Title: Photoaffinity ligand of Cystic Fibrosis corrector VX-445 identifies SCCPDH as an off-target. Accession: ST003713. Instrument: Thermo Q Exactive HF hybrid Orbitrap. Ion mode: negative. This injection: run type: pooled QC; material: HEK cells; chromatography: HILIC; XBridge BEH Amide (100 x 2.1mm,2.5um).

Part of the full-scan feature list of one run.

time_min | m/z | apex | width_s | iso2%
8.75 | 196.894 | 2.4e5 | 1 | -
8.75 | 100.933 | 1.1e5 | 3 | -
8.75 | 275.089 | 5.8e4 | 5 | -
8.76 | 116.928 | 2.2e5 | 4 | -
8.77 | 133.013 | 2.4e5 | 9 | -
8.78 | 326.989 | 6.6e4 | 7 | -
8.78 | 211.001 | 4.6e4 | 8 | -
8.79 | 229.012 | 2.4e5 | 6 | -
8.79 | 219.062 | 5.5e4 | 5 | -
8.83 | 289.982 | 6.4e4 | 6 | 40
8.83 | 115.920 | 6.2e4 | 38 | -
8.84 | 116.928 | 2.4e5 | 2 | -
8.84 | 133.014 | 2.2e5 | 8 | -
8.85 | 343.915 | 4.3e4 | 6 | -
8.86 | 100.933 | 1.4e5 | 29 | -
8.86 | 106.041 | 7.2e4 | 1 | -
8.86 | 441.892 | 2.7e4 | 6 | -
8.87 | 246.073 | 6.2e4 | 5 | -
8.89 | 116.928 | 2.4e5 | 10 | -
8.90 | 426.013 | 3.9e4 | 6 | -
8.90 | 164.956 | 5.2e4 | 38 | -
8.91 | 321.130 | 9.2e4 | 6 | -
8.92 | 253.050 | 3.0e4 | 5 | -
8.93 | 419.108 | 2.7e4 | 6 | -
8.93 | 273.038 | 6.9e4 | 12 | -
8.95 | 112.985 | 2.2e5 | 19 | -
8.97 | 174.040 | 5.0e4 | 13 | -
8.97 | 133.014 | 2.1e5 | 3 | -
8.99 | 398.026 | 7.9e4 | 7 | -
9.00 | 91.030 | 2.7e4 | 27 | -
9.01 | 154.062 | 1.5e5 | 2 | -
9.03 | 308.118 | 5.3e4 | 5 | -
9.04 | 405.092 | 1.8e5 | 5 | -
9.06 | 116.928 | 2.2e5 | 3 | -
9.08 | 191.019 | 1.8e5 | 21 | -
9.11 | 112.985 | 2.1e5 | 3 | -
9.11 | 116.928 | 2.6e5 | 5 | -
9.11 | 174.956 | 1.4e5 | 26 | -
9.11 | 252.039 | 4.9e4 | 9 | -
9.12 | 131.082 | 2.0e5 | 6 | -
9.12 | 93.046 | 3.3e4 | 8 | -
9.12 | 467.035 | 2.9e4 | 7 | -
9.13 | 391.040 | 2.7e4 | 6 | -
9.14 | 112.985 | 2.1e5 | 3 | -
9.14 | 210.028 | 7.8e4 | 9 | -
9.16 | 247.057 | 1.7e5 | 6 | -
9.16 | 229.046 | 5.5e4 | 6 | -
9.18 | 280.104 | 3.3e4 | 5 | -
9.18 | 112.985 | 2.0e5 | 4 | -
9.18 | 450.173 | 6.2e4 | 5 | -
9.19 | 116.928 | 2.2e5 | 6 | -
9.19 | 100.933 | 1.1e5 | 15 | -
9.20 | 231.027 | 5.9e4 | 5 | -
9.25 | 420.022 | 4.7e4 | 8 | -
9.25 | 322.045 | 2.2e5 | 7 | -
9.26 | 196.894 | 1.1e5 | 49 | -
9.27 | 241.012 | 1.2e5 | 5 | -
9.27 | 357.000 | 8.1e4 | 27 | -
9.28 | 460.028 | 5.5e4 | 7 | -
9.29 | 363.054 | 5.9e4 | 6 | -
9.31 | 422.088 | 9.7e4 | 6 | -
9.32 | 260.026 | 3.0e4 | 22 | -
9.32 | 115.003 | 3.9e4 | 10 | -
9.33 | 135.029 | 4.0e4 | 6 | -
9.33 | 112.985 | 2.2e5 | 30 | -
9.33 | 117.928 | 4.0e4 | 19 | -
9.34 | 194.946 | 1.6e5 | 6 | -
9.34 | 336.888 | 3.5e4 | 32 | -
9.34 | 213.085 | 3.2e4 | 6 | -
9.35 | 195.051 | 2.4e5 | 8 | -
9.37 | 191.019 | 2.2e5 | 19 | -
9.37 | 273.058 | 8.2e4 | 5 | -
9.39 | 171.006 | 1.2e5 | 5 | -
9.39 | 225.099 | 4.2e4 | 5 | -
9.39 | 489.990 | 2.6e4 | 4 | -
9.40 | 392.013 | 2.8e4 | 6 | -
9.40 | 336.051 | 2.6e4 | 4 | -
9.43 | 145.098 | 2.5e5 | 3 | -
9.43 | 131.082 | 5.6e4 | 6 | -
9.44 | 231.932 | 1.5e5 | 81 | -
9.45 | 371.015 | 4.2e4 | 6 | -
9.45 | 194.946 | 1.2e5 | 1 | -
9.45 | 91.030 | 2.9e4 | 61 | -
9.46 | 187.941 | 4.2e4 | 75 | -
9.47 | 334.126 | 3.6e4 | 5 | -
9.52 | 258.039 | 2.2e5 | 5 | -
9.59 | 549.168 | 3.8e4 | 5 | -
9.62 | 194.946 | 1.4e5 | 28 | -
9.64 | 387.010 | 3.1e4 | 9 | -
9.64 | 784.153 | 2.9e4 | 7 | -
9.64 | 348.001 | 1.5e5 | 5 | -
9.66 | 289.033 | 1.5e5 | 9 | -
9.68 | 106.041 | 6.2e4 | 1 | -
9.77 | 342.088 | 2.5e5 | 8 | 5
9.77 | 134.046 | 1.4e5 | 11 | -
9.78 | 174.956 | 2.0e5 | 40 | -
9.81 | 112.985 | 2.1e5 | 8 | -
9.81 | 174.955 | 2.0e5 | 1 | -
9.83 | 116.928 | 2.1e5 | 3 | -
9.84 | 347.003 | 5.5e4 | 5 | 36
9.87 | 174.956 | 2.0e5 | 4 | -
9.88 | 373.102 | 3.4e4 | 6 | -
9.88 | 275.125 | 2.2e5 | 6 | -
9.92 | 112.985 | 1.9e5 | 8 | -
9.93 | 116.928 | 1.9e5 | 4 | -
9.93 | 449.153 | 5.4e4 | 5 | -
9.93 | 133.013 | 1.0e5 | 2 | -
9.93 | 158.978 | 7.8e4 | 53 | -
9.94 | 354.061 | 2.5e5 | 5 | 6
9.94 | 261.109 | 9.2e4 | 6 | -
9.94 | 174.956 | 2.1e5 | 5 | -
9.94 | 146.923 | 6.5e4 | 7 | -
9.94 | 782.063 | 2.8e4 | 6 | -
9.96 | 192.928 | 5.8e4 | 20 | -
9.96 | 193.926 | 8.3e4 | 3 | -
9.97 | 378.117 | 3.4e4 | 8 | -
9.97 | 174.956 | 2.0e5 | 1 | -
9.97 | 730.091 | 5.0e4 | 6 | -
9.97 | 711.092 | 3.9e4 | 4 | -
9.97 | 760.081 | 1.8e5 | 7 | 8
9.97 | 112.936 | 1.2e5 | 5 | -
9.97 | 133.014 | 1.0e5 | 2 | -
9.97 | 541.058 | 5.0e4 | 6 | -
9.98 | 73.569 | 7.6e4 | 6 | -
9.98 | 662.605 | 4.5e4 | 4 | -
9.98 | 377.114 | 2.5e5 | 7 | -
9.98 | 664.109 | 1.1e5 | 5 | -
9.98 | 149.936 | 8.0e4 | 4 | -
9.99 | 91.931 | 2.8e4 | 18 | -
9.99 | 194.924 | 2.6e4 | 17 | -
9.99 | 133.014 | 1.2e5 | 1 | -
10.00 | 147.921 | 3.5e4 | 12 | -
10.00 | 193.926 | 9.2e4 | 16 | -
10.00 | 158.978 | 7.9e4 | 4 | -
10.01 | 149.936 | 8.9e4 | 2 | -
10.01 | 191.019 | 2.5e5 | 19 | -
10.02 | 290.968 | 2.9e4 | 6 | -
10.02 | 195.051 | 1.8e5 | 5 | -
10.02 | 133.013 | 1.6e5 | 2 | -
10.02 | 884.172 | 7.4e4 | 5 | -
10.03 | 191.019 | 2.7e5 | 2 | -
10.03 | 319.043 | 7.1e4 | 6 | 10
10.03 | 134.027 | 4.6e4 | 5 | -
10.04 | 885.175 | 2.8e4 | 5 | -
10.04 | 323.983 | 3.1e4 | 6 | -
10.04 | 174.956 | 2.3e5 | 5 | -
10.04 | 133.013 | 1.5e5 | 2 | -
10.04 | 443.128 | 3.9e4 | 4 | -
10.04 | 481.090 | 3.6e4 | 4 | -
10.04 | 223.064 | 2.9e4 | 6 | -
10.05 | 149.936 | 9.2e4 | 3 | -
10.05 | 134.046 | 8.2e4 | 30 | -
10.05 | 222.060 | 2.9e4 | 5 | -
10.06 | 243.042 | 7.3e4 | 7 | -
10.06 | 116.025 | 2.6e4 | 126 | -
10.06 | 356.999 | 5.0e4 | 8 | -
10.06 | 320.985 | 3.2e4 | 6 | -
10.07 | 341.019 | 3.4e4 | 9 | -
10.07 | 191.019 | 2.8e5 | 4 | -
10.08 | 133.013 | 1.3e5 | 3 | -
10.08 | 146.923 | 4.6e4 | 3 | -
10.08 | 112.985 | 2.0e5 | 3 | -
10.10 | 158.978 | 9.2e4 | 7 | -
10.11 | 195.051 | 1.1e5 | 7 | -
10.11 | 93.009 | 2.7e4 | 133 | -
10.11 | 116.928 | 1.8e5 | 3 | -
10.13 | 146.923 | 4.1e4 | 10 | -
10.18 | 174.956 | 2.3e5 | 6 | -
10.19 | 164.956 | 3.3e4 | 12 | -
10.21 | 533.106 | 5.8e4 | 5 | -
10.21 | 78.959 | 2.7e5 | 10 | -
10.21 | 116.928 | 2.1e5 | 7 | -
10.22 | 112.985 | 2.0e5 | 12 | -
10.23 | 338.067 | 7.8e4 | 5 | -
10.23 | 216.928 | 3.5e4 | 10 | -
10.23 | 95.025 | 3.0e4 | 107 | -
10.26 | 132.867 | 3.0e4 | 14 | -
10.29 | 613.141 | 2.2e5 | 4 | -
10.30 | 116.928 | 2.0e5 | 4 | -
10.30 | 112.985 | 1.6e5 | 5 | -
10.30 | 146.923 | 2.8e4 | 10 | -
10.31 | 100.933 | 1.2e5 | 9 | -
10.32 | 116.928 | 2.0e5 | 2 | -
10.32 | 558.065 | 6.6e4 | 8 | -
10.32 | 274.963 | 3.6e4 | 2 | -
10.33 | 392.906 | 2.9e4 | 6 | -
10.33 | 225.897 | 3.0e4 | 3 | -
10.33 | 100.933 | 1.3e5 | 1 | -
10.33 | 173.926 | 1.0e5 | 2 | -
10.33 | 262.930 | 7.3e4 | 4 | -
10.33 | 226.966 | 5.0e4 | 7 | -
10.34 | 289.949 | 1.4e5 | 4 | 27
10.34 | 235.926 | 1.3e5 | 5 | -
10.34 | 132.980 | 1.3e5 | 2 | -
10.34 | 304.909 | 4.0e4 | 6 | -
10.34 | 174.956 | 2.7e5 | 9 | -
10.34 | 78.959 | 2.0e5 | 3 | -
10.34 | 307.907 | 5.7e4 | 5 | -
10.35 | 164.944 | 1.2e5 | 11 | -
10.35 | 278.925 | 6.7e4 | 9 | -
10.35 | 264.928 | 4.1e4 | 4 | -
10.35 | 207.931 | 3.9e4 | 5 | -
10.35 | 615.902 | 2.7e4 | 3 | -
10.35 | 246.959 | 2.6e4 | 6 | -
10.35 | 210.950 | 1.3e5 | 4 | -
10.35 | 275.957 | 8.4e4 | 7 | -
10.35 | 502.917 | 7.1e4 | 4 | -
10.35 | 129.936 | 6.1e4 | 8 | -
10.35 | 175.968 | 5.3e4 | 5 | -
10.35 | 288.937 | 5.2e4 | 9 | -
10.35 | 306.910 | 3.8e4 | 5 | -
10.35 | 280.922 | 2.6e4 | 6 | -
10.36 | 500.920 | 9.8e4 | 4 | -
10.36 | 501.921 | 6.3e4 | 4 | -
10.36 | 148.949 | 4.7e4 | 10 | -
10.36 | 99.926 | 4.2e4 | 9 | -
10.36 | 614.901 | 3.1e4 | 3 | -
10.36 | 116.928 | 2.2e5 | 1 | -
10.37 | 173.926 | 1.1e5 | 7 | -
10.37 | 102.988 | 7.6e4 | 9 | -
10.37 | 174.955 | 2.5e5 | 2 | -
10.37 | 210.950 | 1.2e5 | 6 | -
10.37 | 276.954 | 6.5e4 | 6 | -
10.37 | 244.964 | 2.9e4 | 6 | -
10.37 | 100.933 | 1.8e5 | 6 | -
10.37 | 340.946 | 3.0e4 | 6 | -
10.37 | 101.933 | 2.7e4 | 11 | -
10.38 | 116.928 | 2.5e5 | 3 | -
10.38 | 100.933 | 2.0e5 | 3 | -
10.38 | 427.499 | 3.3e4 | 4 | -
10.38 | 70.999 | 2.9e4 | 3 | -
10.38 | 789.034 | 2.7e4 | 5 | -
10.39 | 676.048 | 7.9e4 | 5 | -
10.39 | 86.994 | 6.6e4 | 8 | -
10.39 | 144.923 | 5.7e4 | 12 | -
10.39 | 116.985 | 1.5e5 | 4 | -
10.39 | 274.963 | 8.8e4 | 7 | -
10.39 | 120.954 | 4.2e4 | 7 | -
10.39 | 405.495 | 3.1e4 | 4 | -
10.40 | 336.521 | 1.7e5 | 5 | -
10.40 | 788.031 | 6.1e4 | 4 | -
10.40 | 192.939 | 4.0e4 | 9 | -
10.40 | 666.045 | 3.4e4 | 2 | -
10.40 | 151.521 | 2.6e4 | 6 | -
10.40 | 89.024 | 2.7e5 | 1 | -
10.40 | 210.940 | 1.9e5 | 2 | -
10.40 | 393.511 | 6.1e4 | 4 | -
10.40 | 404.496 | 4.8e4 | 4 | -
10.40 | 651.048 | 2.7e4 | 5 | -
10.40 | 115.989 | 1.2e5 | 6 | -
10.40 | 370.508 | 7.7e4 | 4 | -
10.40 | 394.510 | 3.3e4 | 4 | -
10.40 | 115.991 | 2.8e4 | 6 | -
10.41 | 116.928 | 2.7e5 | 3 | -
10.41 | 278.915 | 2.3e5 | 4 | 25
10.41 | 112.985 | 1.3e5 | 1 | -
10.41 | 136.939 | 1.0e5 | 5 | -
10.41 | 396.489 | 5.3e4 | 3 | -
10.41 | 98.964 | 4.7e4 | 5 | -
10.41 | 704.043 | 4.2e4 | 4 | -
10.41 | 362.507 | 2.8e4 | 4 | -
10.41 | 393.897 | 2.7e4 | 4 | -
10.41 | 617.060 | 1.4e5 | 4 | -
10.41 | 262.902 | 5.6e4 | 3 | -
10.41 | 392.896 | 5.4e4 | 4 | -
10.42 | 120.944 | 5.2e4 | 4 | -
10.42 | 430.477 | 4.6e4 | 3 | -
10.42 | 422.470 | 2.7e4 | 2 | -
10.42 | 166.932 | 1.2e5 | 4 | -
10.42 | 97.959 | 5.3e4 | 4 | -
10.42 | 726.012 | 3.9e4 | 3 | -
10.42 | 212.938 | 3.0e4 | 4 | -
10.42 | 628.058 | 2.7e4 | 4 | -
10.43 | 262.912 | 3.6e4 | 6 | -
10.43 | 112.985 | 1.6e5 | 5 | -
10.43 | 194.927 | 7.2e4 | 4 | -
10.43 | 158.974 | 6.2e4 | 2 | -
10.44 | 98.956 | 2.5e5 | 3 | -
10.44 | 132.980 | 1.1e5 | 4 | -
10.44 | 107.025 | 3.9e4 | 8 | -
10.45 | 78.959 | 2.2e5 | 9 | -
10.47 | 349.054 | 2.6e4 | 9 | -
10.47 | 98.956 | 1.4e5 | 3 | -
10.47 | 164.934 | 2.7e5 | 2 | -
10.48 | 248.078 | 3.2e4 | 16 | -
10.49 | 116.928 | 2.0e5 | 2 | -
10.50 | 174.956 | 2.3e5 | 6 | -
10.52 | 174.955 | 2.3e5 | 1 | -
10.53 | 134.047 | 5.7e4 | 7 | -
10.53 | 100.933 | 6.8e4 | 2 | -
10.54 | 106.041 | 6.7e4 | 2 | -
10.56 | 112.985 | 1.7e5 | 4 | -
10.57 | 130.983 | 1.1e5 | 5 | -
10.58 | 259.023 | 2.2e5 | 7 | -
10.58 | 78.959 | 2.1e5 | 5 | -
10.62 | 116.928 | 1.6e5 | 4 | -
10.62 | 96.960 | 2.4e5 | 9 | -
10.65 | 112.985 | 1.8e5 | 6 | -
10.65 | 191.019 | 6.3e4 | 6 | -
10.67 | 78.959 | 2.3e5 | 12 | -
10.67 | 109.040 | 3.6e4 | 45 | -
10.68 | 112.985 | 1.9e5 | 3 | -
10.69 | 115.920 | 3.4e4 | 54 | -
10.70 | 116.928 | 1.4e5 | 8 | -
10.73 | 116.928 | 1.5e5 | 4 | -
10.73 | 191.019 | 1.7e5 | 3 | -
10.74 | 89.024 | 2.7e5 | 14 | -
10.75 | 91.030 | 2.8e4 | 21 | -
10.75 | 196.894 | 4.6e4 | 22 | -
10.76 | 425.081 | 1.2e5 | 6 | 8
10.76 | 587.031 | 4.1e4 | 8 | -
10.76 | 158.978 | 2.3e5 | 2 | -
10.78 | 350.103 | 3.3e4 | 6 | -
10.79 | 231.932 | 6.1e4 | 26 | -
10.80 | 78.959 | 2.2e5 | 2 | -
10.80 | 191.019 | 1.9e5 | 1 | -
10.81 | 112.985 | 1.9e5 | 6 | -
10.81 | 104.025 | 4.0e4 | 43 | -
10.81 | 134.046 | 6.6e4 | 15 | -
10.83 | 112.985 | 1.8e5 | 2 | -
10.85 | 116.928 | 1.5e5 | 12 | -
10.85 | 107.025 | 4.5e4 | 30 | -
10.86 | 536.070 | 2.8e4 | 6 | -
10.87 | 216.928 | 2.9e4 | 23 | -
10.89 | 164.956 | 2.8e4 | 31 | -
10.91 | 191.019 | 2.0e5 | 3 | -
10.91 | 158.978 | 1.4e5 | 18 | -
10.92 | 353.005 | 7.1e4 | 6 | -
10.94 | 588.076 | 1.4e5 | 6 | 5
10.94 | 194.946 | 4.7e4 | 28 | -
10.94 | 134.046 | 6.1e4 | 3 | -
10.95 | 195.051 | 4.1e4 | 29 | -
10.95 | 612.149 | 1.7e5 | 6 | -
10.96 | 133.014 | 4.1e4 | 26 | -
10.96 | 402.995 | 8.9e4 | 36 | -
10.96 | 633.128 | 4.3e4 | 6 | -
10.97 | 709.124 | 3.6e4 | 6 | -
10.97 | 111.008 | 2.8e4 | 9 | -
10.97 | 613.140 | 5.7e4 | 6 | -
10.98 | 89.024 | 2.7e5 | 13 | -
10.98 | 134.046 | 5.5e4 | 2 | -
11.01 | 134.047 | 5.6e4 | 7 | -
11.02 | 78.959 | 2.2e5 | 5 | -
11.02 | 96.960 | 6.1e4 | 3 | -
11.03 | 146.961 | 6.5e4 | 16 | -
11.03 | 426.023 | 2.3e5 | 52 | -
11.05 | 146.961 | 6.9e4 | 1 | -
11.05 | 116.928 | 1.2e5 | 2 | -
11.05 | 524.940 | 3.8e4 | 64 | -
11.06 | 107.025 | 4.4e4 | 5 | -
11.08 | 116.928 | 1.3e5 | 1 | -
11.09 | 106.041 | 5.7e4 | 15 | -
11.09 | 118.966 | 5.1e4 | 2 | -
11.12 | 178.948 | 9.3e4 | 3 | -
11.12 | 134.047 | 6.6e4 | 6 | -
11.12 | 116.928 | 9.9e4 | 2 | -
11.13 | 118.965 | 8.4e4 | 2 | -
11.13 | 372.902 | 3.7e4 | 14 | -
11.13 | 96.960 | 3.3e4 | 10 | -
11.13 | 242.943 | 3.3e4 | 42 | -
11.14 | 90.010 | 6.1e4 | 21 | -
11.14 | 89.024 | 2.5e5 | 3 | -
11.15 | 178.948 | 1.1e5 | 8 | -
11.15 | 118.965 | 8.4e4 | 2 | -
11.15 | 107.025 | 4.9e4 | 4 | -
11.15 | 164.927 | 4.4e4 | 11 | -
11.15 | 434.872 | 9.2e4 | 7 | -
11.15 | 310.880 | 6.8e4 | 13 | -
11.15 | 564.831 | 3.9e4 | 7 | -
11.16 | 547.958 | 1.0e5 | 300 | -
11.16 | 440.838 | 4.1e4 | 10 | -
11.16 | 208.917 | 4.0e4 | 16 | -
11.16 | 176.952 | 3.6e4 | 10 | -
11.16 | 104.025 | 3.8e4 | 6 | -
11.16 | 121.040 | 2.9e4 | 46 | -
11.17 | 100.933 | 5.6e4 | 3 | -
11.17 | 502.860 | 3.2e4 | 10 | -
11.18 | 90.010 | 5.9e4 | 5 | -
11.18 | 106.041 | 5.2e4 | 3 | -
11.19 | 226.927 | 9.0e4 | 21 | -
11.20 | 100.933 | 4.7e4 | 12 | -
11.20 | 118.965 | 6.6e4 | 7 | -
11.20 | 91.030 | 2.9e4 | 14 | -
11.20 | 112.985 | 1.8e5 | 7 | -
11.20 | 116.928 | 9.6e4 | 2 | -
11.20 | 174.951 | 3.0e4 | 3 | -
11.23 | 109.040 | 2.9e4 | 2 | -
11.24 | 89.024 | 2.5e5 | 6 | -
11.24 | 134.046 | 5.9e4 | 5 | -
11.26 | 91.030 | 2.8e4 | 6 | -
11.27 | 78.959 | 1.8e5 | 7 | -
11.27 | 116.928 | 1.2e5 | 4 | -
11.29 | 338.989 | 1.4e5 | 10 | -
11.29 | 248.910 | 3.0e4 | 93 | -
11.31 | 116.928 | 1.2e5 | 1 | -
11.32 | 116.928 | 1.2e5 | 2 | -
11.34 | 134.046 | 5.8e4 | 4 | -
11.34 | 91.030 | 2.8e4 | 5 | -
11.35 | 112.985 | 1.8e5 | 10 | -
11.35 | 109.040 | 3.4e4 | 25 | -
